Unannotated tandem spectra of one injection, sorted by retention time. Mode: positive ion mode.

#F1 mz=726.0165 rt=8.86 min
99.085 32
108.091 22
115.079 32
117.058 30
117.096 100
157.109 26
157.127 40
175.138 73
186.129 25
233.177 44
389.253 36
447.262 25
447.296 32
505.302 23
505.334 30
563.342 25
621.384 29
679.427 27

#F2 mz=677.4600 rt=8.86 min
99.088 17
115.081 19
117.097 61
157.126 25
175.137 36
233.179 22
389.252 34
447.293 38
461.275 27
505.335 21
519.313 16
621.418 16
641.440 100
641.938 76
642.439 32
674.122 16
674.442 46
674.775 19

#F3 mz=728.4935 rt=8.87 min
99.086 33
117.059 30
117.096 100
157.109 35
157.126 33
175.138 74
186.128 28
233.179 37
389.217 33
389.254 50
447.262 41
447.292 38
505.302 51
505.336 40
563.344 34
621.385 39
679.432 38
699.476 28

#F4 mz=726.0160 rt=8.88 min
99.085 32
108.091 30
115.080 29
117.060 35
117.097 92
157.110 29
157.125 39
175.137 100
186.129 39
233.179 52
389.251 50
447.260 45
447.294 41
505.307 32
505.332 39
563.343 33
621.383 44
679.431 29

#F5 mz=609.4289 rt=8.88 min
81.037 24
87.049 24
89.066 33
99.086 29
117.096 100
133.089 31
157.127 31
175.137 66
233.177 26
313.203 23
389.254 76
393.210 38
447.295 61
451.254 35
505.334 40
509.292 30
563.378 26
567.340 47

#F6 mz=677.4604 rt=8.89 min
115.080 10
117.097 19
133.090 19
157.127 9
175.138 20
177.116 8
186.128 9
371.241 8
389.255 10
447.293 9
641.437 18
641.942 16
642.439 12
674.110 62
674.442 100
674.780 46
675.109 27
675.445 11

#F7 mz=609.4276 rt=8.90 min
99.086 28
115.081 33
117.096 100
133.089 35
144.081 25
175.137 62
313.199 27
331.209 50
371.243 31
389.253 98
393.214 33
447.294 83
451.253 25
505.339 73
563.375 48
567.337 36
606.057 24
606.400 26

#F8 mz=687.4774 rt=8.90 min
87.050 40
89.065 59
99.085 65
115.080 56
117.096 100
133.091 91
175.137 96
177.116 55
233.181 59
447.295 40
491.313 34
505.332 38
629.434 34
629.758 52
637.426 35
669.407 40
681.440 38
684.449 43

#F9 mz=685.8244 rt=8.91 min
89.065 38
99.086 33
115.079 25
117.096 100
133.091 88
144.084 22
157.126 27
175.136 50
177.116 49
233.182 31
389.254 24
477.305 24
593.384 23
629.413 27
629.760 38
683.429 36
683.779 40
684.109 37

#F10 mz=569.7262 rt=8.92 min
87.050 20
99.086 25
117.096 41
175.135 52
331.214 24
371.247 16
387.242 16
389.251 40
391.194 22
447.293 37
448.298 16
479.285 18
505.334 45
507.273 19
566.706 88
567.043 100
567.374 72
567.713 32

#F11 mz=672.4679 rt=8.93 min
87.049 8
89.066 12
99.087 11
115.081 10
117.096 24
133.090 16
175.137 14
177.116 13
233.177 9
405.247 8
447.296 10
614.750 7
669.101 15
669.447 33
669.950 16
670.456 100
670.705 12
670.959 86

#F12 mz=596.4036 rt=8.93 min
87.051 20
117.096 100
133.090 45
144.081 24
175.135 43
313.202 27
331.207 22
349.187 23
371.237 28
389.250 81
390.257 22
407.226 30
447.295 95
448.300 29
505.330 65
523.310 27
563.371 33
581.353 27

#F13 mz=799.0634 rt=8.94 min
87.050 22
99.086 23
103.044 27
115.081 25
117.096 100
157.126 41
175.138 78
186.129 32
233.179 38
389.255 39
419.229 23
447.296 32
505.335 30
593.354 24
651.395 26
709.434 27
796.185 25
796.520 24

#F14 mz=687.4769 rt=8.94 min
87.049 22
89.065 26
99.086 39
117.096 100
133.092 45
157.125 37
175.137 73
177.115 28
233.179 36
389.253 30
447.295 45
505.334 51
563.377 30
627.357 24
629.422 66
629.751 36
630.091 36
684.110 23

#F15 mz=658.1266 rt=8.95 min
87.050 40
89.066 34
99.085 31
115.080 40
117.096 100
133.090 67
157.127 37
175.138 55
176.141 23
177.117 36
389.256 26
447.292 37
463.291 24
505.333 29
563.372 23
654.760 27
655.095 28
655.425 29

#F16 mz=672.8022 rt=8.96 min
87.050 9
89.065 9
99.086 15
115.081 11
117.096 31
133.091 18
157.127 11
175.137 16
389.250 18
447.293 10
505.337 12
621.418 9
669.099 13
669.444 25
669.948 15
670.457 100
670.700 10
670.957 65

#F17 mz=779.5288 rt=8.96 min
99.086 36
103.044 39
115.080 42
117.097 100
157.109 36
157.128 47
175.137 93
186.129 45
233.178 62
389.252 55
433.243 48
447.297 53
491.285 39
505.337 47
549.326 38
607.369 40
665.410 48
723.454 37

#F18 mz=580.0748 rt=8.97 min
99.086 22
117.096 63
157.126 20
175.138 47
186.129 26
233.180 21
299.144 100
313.203 29
331.212 22
367.224 26
389.251 55
396.246 20
447.297 51
505.338 46
512.325 25
537.328 36
563.378 37
576.708 23

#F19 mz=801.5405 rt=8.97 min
99.085 5
115.081 5
117.096 13
157.110 4
157.125 5
175.138 11
186.129 5
233.178 6
331.215 3
389.254 6
447.294 7
505.337 5
535.313 4
621.422 4
651.393 4
709.442 4
767.478 3
801.530 100

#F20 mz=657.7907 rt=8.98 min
87.050 37
89.065 41
99.085 55
115.079 36
117.096 100
133.090 92
157.126 54
175.138 89
177.117 54
233.180 37
389.251 44
433.280 36
447.297 40
505.338 53
563.372 34
621.418 33
654.763 37
655.432 42

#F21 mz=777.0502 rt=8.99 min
99.086 31
103.044 29
115.081 38
117.096 100
157.126 60
161.084 23
175.137 78
186.128 24
233.178 51
389.256 49
433.244 28
447.297 42
491.284 32
505.335 32
563.377 28
607.367 35
665.403 28
723.452 34

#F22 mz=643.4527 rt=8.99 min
99.087 32
115.081 47
117.095 100
133.092 67
157.126 45
175.137 100
177.118 52
233.179 31
371.246 32
389.251 43
393.212 31
419.266 33
447.294 67
505.334 35
607.397 30
621.423 30
640.078 31
640.419 43

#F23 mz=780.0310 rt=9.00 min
115.081 37
117.096 100
157.108 43
157.126 45
175.137 95
186.129 46
233.180 75
313.203 42
389.255 61
433.245 44
447.296 53
491.283 38
505.340 57
549.327 38
607.370 38
621.414 36
665.409 43
723.452 51

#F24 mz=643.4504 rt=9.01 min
89.065 26
99.085 47
115.081 36
117.096 100
133.091 46
157.125 22
175.138 51
177.117 24
233.180 27
389.254 39
447.296 60
505.337 52
563.379 34
607.400 28
611.362 26
621.418 24
640.076 28
640.424 40

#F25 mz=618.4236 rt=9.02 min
87.051 11
115.081 15
117.095 21
175.138 22
233.179 11
331.211 13
363.165 14
389.252 23
421.205 10
447.295 20
505.336 14
537.292 10
563.373 10
615.405 100
615.739 98
616.076 58
616.410 24
616.745 10

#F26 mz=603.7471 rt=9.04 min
87.050 26
103.044 25
115.080 19
117.097 50
157.129 17
175.137 32
233.177 21
313.201 17
331.213 27
377.180 17
389.252 40
435.217 19
447.293 45
505.332 35
600.729 100
601.064 99
601.398 52
601.731 23

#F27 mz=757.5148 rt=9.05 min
115.082 34
117.061 36
117.096 100
157.109 40
157.125 34
175.138 79
186.129 45
233.180 45
389.217 48
389.252 54
447.256 55
447.295 79
505.305 65
563.346 41
563.377 40
621.391 47
679.426 53
737.480 49

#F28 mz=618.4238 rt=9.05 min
87.051 5
103.043 7
117.097 14
133.092 6
157.128 4
233.179 5
313.204 6
389.254 12
393.212 6
447.294 9
505.336 9
563.380 7
615.056 9
615.405 93
615.742 100
616.075 66
616.409 29
616.742 7

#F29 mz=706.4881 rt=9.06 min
87.050 27
89.066 53
99.086 45
115.080 42
117.096 100
133.091 88
157.128 42
175.136 67
177.117 61
188.109 23
233.178 36
447.291 30
449.275 23
609.382 26
639.391 24
670.460 47
670.963 28
703.788 25

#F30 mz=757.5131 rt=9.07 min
99.086 3
117.060 4
117.096 7
157.108 3
157.127 4
175.136 7
186.128 4
233.178 4
389.219 3
389.254 5
447.265 4
447.295 8
505.300 4
505.332 4
563.371 4
621.384 3
679.428 3
757.503 100

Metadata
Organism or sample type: Mus musculus
Mass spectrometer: impact
Study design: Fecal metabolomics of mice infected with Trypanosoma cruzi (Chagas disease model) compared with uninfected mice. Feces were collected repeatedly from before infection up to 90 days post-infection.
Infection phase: post
Health: healthy
Extract: 50% methanol
Time: day 21 post-infection
Material: feces
Latitude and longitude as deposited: 32.84 N, 117.26 W
Method: LC-MS C18 positive ESI, maXis Impact
Treatment: uninfected control
Repository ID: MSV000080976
